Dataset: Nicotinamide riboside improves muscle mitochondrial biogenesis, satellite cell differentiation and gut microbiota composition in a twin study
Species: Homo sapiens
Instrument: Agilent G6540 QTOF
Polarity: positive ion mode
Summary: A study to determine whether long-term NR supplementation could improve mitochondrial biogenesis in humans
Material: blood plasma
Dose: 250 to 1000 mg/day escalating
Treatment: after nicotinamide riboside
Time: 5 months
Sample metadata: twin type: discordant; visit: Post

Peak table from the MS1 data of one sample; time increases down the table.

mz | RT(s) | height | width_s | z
864.572 | 44 | 8.5e2 | 3 | -
884.599 | 44 | 5.5e2 | 5 | -
300.201 | 45 | 1.5e3 | 6 | -
844.530 | 45 | 1.5e3 | 7 | 1
702.537 | 45 | 1.1e3 | 6 | -
1523.092 | 45 | 1.0e3 | 2 | 1
123.097 | 45 | 8.9e2 | 11 | -
729.553 | 45 | 8.6e2 | 3 | -
354.265 | 45 | 6.8e2 | 4 | -
700.528 | 46 | 2.1e3 | 3 | 1
331.095 | 46 | 1.4e3 | 4 | -
852.538 | 46 | 1.1e3 | 6 | 1
870.543 | 46 | 9.2e2 | 8 | -
849.562 | 46 | 8.7e2 | 5 | -
391.342 | 46 | 7.7e2 | 23 | -
453.401 | 46 | 7.3e2 | 6 | -
861.518 | 46 | 5.1e2 | 5 | -
738.508 | 46 | 1.4e3 | 4 | -
850.475 | 46 | 1.0e3 | 10 | -
218.077 | 46 | 9.6e2 | 4 | -
886.531 | 46 | 8.5e2 | 7 | -
385.309 | 46 | 6.4e2 | 3 | -
749.542 | 47 | 1.7e3 | 4 | -
164.074 | 47 | 1.2e3 | 5 | -
150.127 | 47 | 1.1e3 | 5 | -
676.456 | 47 | 8.2e2 | 2 | -
868.531 | 47 | 6.1e2 | 11 | -
243.208 | 47 | 6.0e2 | 6 | -
599.250 | 47 | 4.5e2 | 5 | -
206.191 | 47 | 4.4e2 | 5 | -
227.173 | 48 | 1.8e3 | 12 | -
848.466 | 48 | 1.2e3 | 11 | -
469.392 | 48 | 9.6e2 | 6 | -
882.575 | 48 | 7.5e2 | 9 | -
628.499 | 48 | 7.4e2 | 76 | -
175.096 | 48 | 6.9e2 | 7 | -
354.337 | 48 | 5.8e2 | 5 | -
239.082 | 48 | 5.0e2 | 12 | -
873.466 | 48 | 5.0e2 | 9 | -
599.382 | 48 | 4.6e2 | 2 | -
244.192 | 48 | 1.9e3 | 16 | -
364.342 | 48 | 1.8e3 | 20 | -
194.118 | 48 | 1.5e3 | 8 | -
311.314 | 48 | 1.1e3 | 18 | -
266.223 | 48 | 1.0e3 | 7 | -
688.453 | 48 | 8.4e2 | 5 | -
416.350 | 48 | 7.3e2 | 6 | -
441.790 | 48 | 6.2e2 | 4 | -
198.157 | 48 | 6.0e2 | 6 | -
533.442 | 48 | 4.9e2 | 6 | -
601.472 | 48 | 4.9e2 | 4 | -
159.157 | 48 | 4.4e2 | 4 | -
308.295 | 49 | 2.0e3 | 20 | -
515.412 | 49 | 9.7e2 | 12 | -
532.440 | 49 | 8.6e2 | 16 | -
364.249 | 49 | 8.4e2 | 4 | -
728.554 | 49 | 8.3e2 | 2 | -
381.341 | 49 | 8.1e2 | 11 | -
145.985 | 49 | 6.4e2 | 14 | -
312.161 | 49 | 5.8e2 | 4 | -
672.525 | 49 | 5.3e2 | 16 | -
617.255 | 49 | 4.6e2 | 6 | -
616.249 | 49 | 4.1e2 | 4 | -
288.290 | 49 | 1.8e3 | 10 | -
425.367 | 49 | 1.0e3 | 12 | -
541.450 | 49 | 7.3e2 | 50 | -
872.465 | 49 | 6.4e2 | 6 | -
279.160 | 49 | 6.2e2 | 10 | -
142.122 | 49 | 5.6e2 | 12 | -
883.437 | 49 | 5.2e2 | 5 | -
372.275 | 49 | 5.0e2 | 21 | -
111.092 | 49 | 4.9e2 | 4 | -
386.291 | 50 | 2.1e3 | 3 | -
257.175 | 50 | 1.5e3 | 4 | -
128.071 | 50 | 1.3e3 | 4 | -
778.541 | 50 | 1.1e3 | 4 | -
636.425 | 50 | 8.5e2 | 4 | -
660.424 | 50 | 7.7e2 | 4 | -
109.075 | 50 | 7.5e2 | 9 | -
351.330 | 50 | 7.3e2 | 16 | -
242.224 | 50 | 6.4e2 | 2 | -
864.573 | 50 | 4.8e2 | 7 | -
380.337 | 51 | 2.1e3 | 153 | -
86.060 | 51 | 1.3e3 | 2 | -
470.385 | 51 | 8.2e2 | 4 | -
210.159 | 51 | 7.3e2 | 13 | -
181.170 | 51 | 4.9e2 | 4 | -
898.460 | 51 | 4.1e2 | 6 | -
336.317 | 51 | 1.3e3 | 4 | -
249.135 | 51 | 1.3e3 | 2 | -
870.549 | 51 | 1.2e3 | 10 | -
633.256 | 51 | 1.2e3 | 5 | -
322.286 | 51 | 1.1e3 | 12 | -
199.128 | 51 | 9.3e2 | 15 | -
409.372 | 51 | 8.3e2 | 27 | -
213.196 | 51 | 5.6e2 | 4 | -
226.159 | 52 | 1.5e3 | 39 | -
399.358 | 52 | 1.1e3 | 3 | -
440.380 | 52 | 9.4e2 | 6 | -
195.185 | 52 | 5.7e2 | 2 | -
352.319 | 52 | 5.4e2 | 7 | -
255.159 | 52 | 8.8e2 | 4 | -
172.098 | 52 | 8.4e2 | 9 | -
251.185 | 52 | 6.8e2 | 4 | -
378.327 | 52 | 6.4e2 | 9 | -
214.180 | 52 | 5.1e2 | 7 | -
365.346 | 52 | 5.1e2 | 13 | -
388.258 | 52 | 4.3e2 | 3 | -
876.492 | 52 | 4.2e2 | 4 | -
444.369 | 53 | 2.0e3 | 2 | -
239.150 | 53 | 1.1e3 | 14 | -
340.352 | 53 | 7.9e2 | 19 | -
301.122 | 53 | 6.8e2 | 4 | -
256.263 | 53 | 6.1e2 | 9 | -
137.115 | 53 | 5.3e2 | 9 | -
162.128 | 54 | 7.8e2 | 15 | -
665.459 | 54 | 5.3e2 | 9 | -
206.190 | 54 | 4.7e2 | 8 | -
337.326 | 54 | 4.6e2 | 6 | -
128.108 | 54 | 4.4e2 | 7 | -
336.218 | 54 | 1.2e3 | 3 | -
243.134 | 54 | 1.2e3 | 12 | -
171.149 | 54 | 8.3e2 | 10 | -
131.929 | 54 | 6.7e2 | 20 | -
174.126 | 54 | 5.4e2 | 6 | -
462.321 | 54 | 5.2e2 | 15 | -
711.213 | 54 | 4.3e2 | 7 | -
74.096 | 54 | 4.2e2 | 10 | -
675.675 | 54 | 4.0e2 | 2 | -
139.123 | 55 | 1.8e3 | 16 | -
537.535 | 55 | 1.1e3 | 18 | -
456.333 | 55 | 8.8e2 | 2 | -
195.148 | 55 | 8.3e2 | 13 | -
213.125 | 55 | 8.2e2 | 6 | -
837.544 | 55 | 6.8e2 | 4 | -
346.132 | 55 | 6.7e2 | 10 | -
871.549 | 55 | 5.7e2 | 17 | -
257.223 | 55 | 5.5e2 | 10 | -
280.238 | 55 | 5.5e2 | 5 | -
873.566 | 55 | 5.4e2 | 8 | -
283.176 | 55 | 5.3e2 | 8 | -
358.091 | 55 | 4.7e2 | 9 | -
315.135 | 55 | 4.3e2 | 3 | -
862.545 | 55 | 4.3e2 | 10 | -
805.621 | 55 | 1.8e3 | 4 | -
267.043 | 55 | 1.2e3 | 2 | -
122.081 | 55 | 9.6e2 | 8 | -
181.134 | 55 | 9.2e2 | 14 | -
827.693 | 55 | 9.0e2 | 5 | 1
453.344 | 55 | 8.4e2 | 5 | -
565.566 | 55 | 8.3e2 | 13 | -
174.954 | 55 | 7.7e2 | 7 | -
804.605 | 55 | 7.3e2 | 5 | -
178.159 | 55 | 6.4e2 | 11 | -
226.017 | 55 | 6.3e2 | 2 | -
262.254 | 55 | 5.7e2 | 12 | -
902.565 | 55 | 5.3e2 | 4 | -
835.662 | 55 | 5.0e2 | 4 | -
825.681 | 55 | 5.0e2 | 6 | -
692.450 | 55 | 4.1e2 | 3 | -
797.652 | 56 | 2.0e3 | 4 | 1
384.347 | 56 | 2.0e3 | 18 | -
807.632 | 56 | 1.9e3 | 4 | -
203.063 | 56 | 7.8e2 | 8 | -
498.398 | 56 | 5.2e2 | 6 | -
289.291 | 56 | 4.2e2 | 11 | -
192.138 | 57 | 2.1e3 | 11 | -
141.959 | 57 | 1.8e3 | 13 | -
337.143 | 57 | 1.2e3 | 15 | -
773.650 | 57 | 1.1e3 | 6 | -
166.122 | 57 | 1.1e3 | 4 | -
779.605 | 57 | 8.2e2 | 6 | -
378.328 | 57 | 6.5e2 | 7 | -
229.198 | 57 | 6.4e2 | 10 | -
538.538 | 57 | 5.2e2 | 16 | -
290.285 | 57 | 4.6e2 | 13 | -
898.578 | 57 | 4.3e2 | 12 | 1
875.557 | 57 | 4.0e2 | 2 | -
172.133 | 57 | 2.0e3 | 3 | -
781.620 | 57 | 1.6e3 | 4 | -
141.113 | 57 | 9.4e2 | 16 | -
282.279 | 57 | 9.2e2 | 7 | -
213.141 | 57 | 6.1e2 | 5 | -
128.073 | 57 | 5.7e2 | 3 | -
105.954 | 58 | 1.6e3 | 18 | -
771.636 | 58 | 1.2e3 | 6 | -
114.055 | 58 | 1.1e3 | 15 | -
428.337 | 58 | 1.1e3 | 16 | 1
285.299 | 58 | 9.2e2 | 24 | -
272.231 | 58 | 7.9e2 | 3 | -
157.134 | 58 | 7.2e2 | 19 | -
234.222 | 58 | 5.8e2 | 13 | -
396.358 | 58 | 4.2e2 | 9 | -
330.229 | 59 | 1.8e3 | 4 | -
199.975 | 59 | 1.4e3 | 2 | -
451.163 | 59 | 8.1e2 | 5 | -
202.181 | 59 | 7.3e2 | 4 | -
111.091 | 59 | 6.3e2 | 7 | -
283.178 | 59 | 5.1e2 | 17 | -
216.195 | 59 | 4.2e2 | 4 | -
199.109 | 59 | 2.0e3 | 3 | -
745.619 | 59 | 1.2e3 | 5 | -
753.587 | 59 | 1.0e3 | 6 | -
316.154 | 59 | 9.4e2 | 3 | -
356.246 | 59 | 7.0e2 | 4 | -
142.097 | 59 | 6.1e2 | 4 | -
710.207 | 59 | 6.0e2 | 17 | -
426.362 | 59 | 5.7e2 | 8 | -
208.169 | 59 | 5.5e2 | 4 | -
127.085 | 59 | 5.2e2 | 24 | -
744.592 | 59 | 4.9e2 | 4 | -
822.496 | 59 | 4.0e2 | 4 | -
410.291 | 60 | 1.6e3 | 3 | -
116.071 | 60 | 1.4e3 | 3 | -
336.320 | 60 | 1.2e3 | 10 | -
743.603 | 60 | 1.0e3 | 8 | -
312.157 | 60 | 8.5e2 | 18 | -
469.390 | 60 | 7.3e2 | 6 | -
694.467 | 60 | 5.8e2 | 4 | -
128.079 | 60 | 5.1e2 | 10 | -
854.453 | 60 | 4.8e2 | 4 | -
812.612 | 60 | 1.0e3 | 5 | -
497.424 | 60 | 8.1e2 | 32 | -
144.139 | 60 | 7.7e2 | 4 | -
156.113 | 60 | 7.2e2 | 24 | -
715.574 | 61 | 2.1e3 | 4 | 1
725.557 | 61 | 2.0e3 | 6 | -
819.485 | 61 | 7.7e2 | 4 | -
821.499 | 61 | 7.0e2 | 6 | -
237.232 | 61 | 5.4e2 | 20 | -
173.164 | 61 | 4.5e2 | 4 | -
828.434 | 62 | 1.3e3 | 5 | -
308.186 | 62 | 1.0e3 | 4 | -
242.221 | 62 | 6.8e2 | 4 | -
830.437 | 62 | 6.5e2 | 9 | -
195.186 | 62 | 4.9e2 | 7 | -
767.556 | 62 | 4.7e2 | 2 | -
274.201 | 62 | 1.7e3 | 4 | 1
802.489 | 62 | 1.1e3 | 5 | -
803.498 | 62 | 1.0e3 | 5 | -
160.964 | 62 | 9.0e2 | 11 | -
1404.121 | 62 | 7.7e2 | 3 | 1
125.000 | 62 | 5.3e2 | 6 | -
741.529 | 63 | 1.7e3 | 5 | 1
513.817 | 63 | 1.3e3 | 12 | -
723.540 | 63 | 1.3e3 | 4 | 1
792.460 | 63 | 1.3e3 | 5 | -
791.456 | 63 | 1.2e3 | 5 | -
729.526 | 63 | 1.1e3 | 4 | 2
102.066 | 63 | 1.1e3 | 2 | -
1406.135 | 63 | 1.1e3 | 4 | 1
726.559 | 63 | 9.6e2 | 5 | -
779.535 | 63 | 9.3e2 | 2 | -
666.433 | 63 | 8.0e2 | 5 | -
399.765 | 63 | 7.6e2 | 3 | 2
378.243 | 63 | 6.0e2 | 4 | -
800.475 | 63 | 5.8e2 | 4 | -
729.026 | 63 | 5.4e2 | 2 | -
790.453 | 63 | 5.4e2 | 6 | -
369.347 | 63 | 4.0e2 | 9 | -
699.543 | 63 | 1.4e3 | 5 | 1
707.491 | 63 | 9.7e2 | 10 | -
219.990 | 63 | 9.2e2 | 4 | -
227.130 | 63 | 7.9e2 | 4 | -
829.438 | 63 | 6.6e2 | 5 | -
935.545 | 63 | 5.4e2 | 2 | -
687.542 | 64 | 1.8e3 | 4 | 1
356.192 | 64 | 8.9e2 | 4 | -
739.515 | 64 | 8.9e2 | 5 | 1
573.849 | 64 | 8.9e2 | 9 | -
826.426 | 64 | 7.8e2 | 6 | -
315.977 | 64 | 4.3e2 | 4 | -
418.209 | 65 | 8.2e2 | 2 | -
765.431 | 65 | 7.2e2 | 5 | -
64.016 | 65 | 6.7e2 | 13 | -
193.143 | 65 | 5.4e2 | 13 | -
829.682 | 65 | 4.3e2 | 7 | -
472.374 | 65 | 4.1e2 | 15 | -
248.168 | 65 | 1.4e3 | 4 | -
191.962 | 65 | 7.8e2 | 12 | -
708.503 | 65 | 7.4e2 | 8 | -
398.375 | 65 | 6.5e2 | 7 | -
283.243 | 65 | 6.3e2 | 3 | -
347.316 | 65 | 6.1e2 | 13 | -
402.210 | 65 | 5.2e2 | 2 | -
239.149 | 66 | 1.0e3 | 17 | -
697.525 | 66 | 7.8e2 | 4 | -
713.499 | 66 | 7.5e2 | 4 | 1
428.334 | 66 | 7.0e2 | 5 | -
800.405 | 66 | 6.7e2 | 3 | -
802.406 | 66 | 6.7e2 | 3 | -
226.177 | 66 | 6.5e2 | 4 | -
768.590 | 66 | 4.9e2 | 6 | -
767.439 | 66 | 4.8e2 | 5 | -
205.961 | 66 | 4.6e2 | 8 | -
661.528 | 66 | 1.8e3 | 5 | 1
377.187 | 66 | 1.4e3 | 4 | -
488.278 | 66 | 7.9e2 | 4 | -
141.111 | 66 | 6.0e2 | 7 | -
256.263 | 66 | 4.5e2 | 6 | -
366.372 | 66 | 4.2e2 | 8 | -
395.356 | 67 | 1.4e3 | 20 | -
201.991 | 67 | 1.4e3 | 9 | -
330.228 | 67 | 1.2e3 | 4 | 1
242.223 | 67 | 6.6e2 | 4 | -
585.477 | 67 | 6.3e2 | 23 | -
472.303 | 67 | 6.2e2 | 3 | -
142.123 | 67 | 6.0e2 | 9 | -
79.989 | 67 | 4.9e2 | 12 | -
568.292 | 67 | 4.9e2 | 3 | -
504.238 | 67 | 4.8e2 | 4 | -
199.130 | 68 | 8.1e2 | 21 | -
150.127 | 68 | 7.2e2 | 8 | -
213.197 | 68 | 7.2e2 | 7 | -
410.347 | 68 | 5.4e2 | 4 | -
208.168 | 68 | 4.2e2 | 10 | -
365.347 | 68 | 4.0e2 | 6 | -
199.181 | 68 | 4.0e2 | 7 | -
227.172 | 68 | 1.4e3 | 11 | -
391.285 | 68 | 8.6e2 | 6 | -
168.123 | 68 | 8.0e2 | 12 | -
659.512 | 68 | 6.5e2 | 15 | -
746.566 | 68 | 5.1e2 | 19 | -
309.297 | 68 | 4.7e2 | 12 | -
542.425 | 68 | 4.4e2 | 9 | -
272.187 | 69 | 2.1e3 | 4 | -
645.497 | 69 | 1.3e3 | 5 | 1
336.317 | 69 | 1.2e3 | 14 | -
322.285 | 69 | 7.7e2 | 20 | -
315.265 | 69 | 5.6e2 | 5 | -
440.382 | 69 | 4.8e2 | 7 | -
484.406 | 69 | 4.5e2 | 4 | -
164.103 | 69 | 4.4e2 | 4 | -
688.518 | 69 | 4.0e2 | 13 | -
272.185 | 70 | 2.1e3 | 7 | -
74.096 | 70 | 5.8e2 | 17 | -
454.370 | 70 | 5.4e2 | 18 | -
229.196 | 70 | 4.5e2 | 6 | -
396.357 | 70 | 4.1e2 | 6 | -
100.076 | 70 | 1.5e3 | 2 | -
243.207 | 70 | 6.2e2 | 10 | -
398.372 | 70 | 5.9e2 | 7 | -
234.222 | 70 | 5.6e2 | 13 | -
385.351 | 70 | 5.0e2 | 16 | -
550.386 | 71 | 1.4e3 | 4 | 1
251.155 | 71 | 5.3e2 | 14 | -
328.211 | 71 | 4.4e2 | 4 | -
346.130 | 71 | 4.3e2 | 6 | -
280.238 | 71 | 4.3e2 | 13 | -
89.060 | 71 | 4.0e2 | 9 | -
302.196 | 71 | 1.7e3 | 3 | -
619.482 | 71 | 1.4e3 | 4 | -
312.326 | 71 | 1.2e3 | 35 | -
100.112 | 71 | 6.3e2 | 4 | -
116.106 | 71 | 6.1e2 | 4 | -
608.464 | 71 | 6.0e2 | 3 | -
155.118 | 71 | 5.3e2 | 11 | -
494.813 | 71 | 4.4e2 | 9 | -
226.178 | 72 | 8.2e2 | 6 | -
615.485 | 72 | 6.7e2 | 21 | -
676.281 | 72 | 6.2e2 | 3 | -
358.093 | 72 | 5.7e2 | 15 | -
538.384 | 72 | 5.1e2 | 3 | -
186.994 | 72 | 4.3e2 | 3 | -
428.384 | 73 | 7.6e2 | 6 | -
312.158 | 73 | 5.6e2 | 15 | -
214.182 | 73 | 5.5e2 | 10 | -
125.071 | 73 | 5.2e2 | 9 | -
122.053 | 73 | 4.5e2 | 11 | -
256.263 | 73 | 4.3e2 | 4 | -
634.235 | 73 | 4.3e2 | 4 | -
266.106 | 73 | 4.2e2 | 8 | -
562.326 | 73 | 1.5e3 | 4 | -
624.293 | 73 | 1.0e3 | 4 | -
402.284 | 73 | 8.4e2 | 4 | -
257.221 | 73 | 7.9e2 | 9 | -
363.310 | 73 | 7.0e2 | 14 | -
566.321 | 73 | 5.3e2 | 2 | -
340.349 | 73 | 5.1e2 | 11 | -
462.321 | 73 | 4.8e2 | 7 | -
629.504 | 73 | 4.4e2 | 5 | -
614.258 | 74 | 1.6e3 | 5 | 1
595.349 | 74 | 1.4e3 | 4 | -
580.430 | 74 | 7.3e2 | 3 | -
378.324 | 74 | 6.9e2 | 12 | -
243.133 | 74 | 6.9e2 | 9 | -
218.077 | 74 | 6.8e2 | 13 | -
172.098 | 74 | 5.3e2 | 9 | -
372.274 | 74 | 5.3e2 | 9 | -
364.309 | 74 | 5.2e2 | 10 | -
227.174 | 74 | 1.9e3 | 8 | -
1045.718 | 74 | 1.9e3 | 2 | 1
613.256 | 74 | 1.6e3 | 4 | -
594.485 | 74 | 7.6e2 | 5 | -
210.159 | 74 | 7.6e2 | 6 | -
1003.709 | 74 | 7.1e2 | 2 | -
623.285 | 74 | 7.0e2 | 4 | -
213.141 | 74 | 6.3e2 | 7 | -
300.203 | 74 | 5.7e2 | 20 | -
710.205 | 74 | 5.3e2 | 16 | -
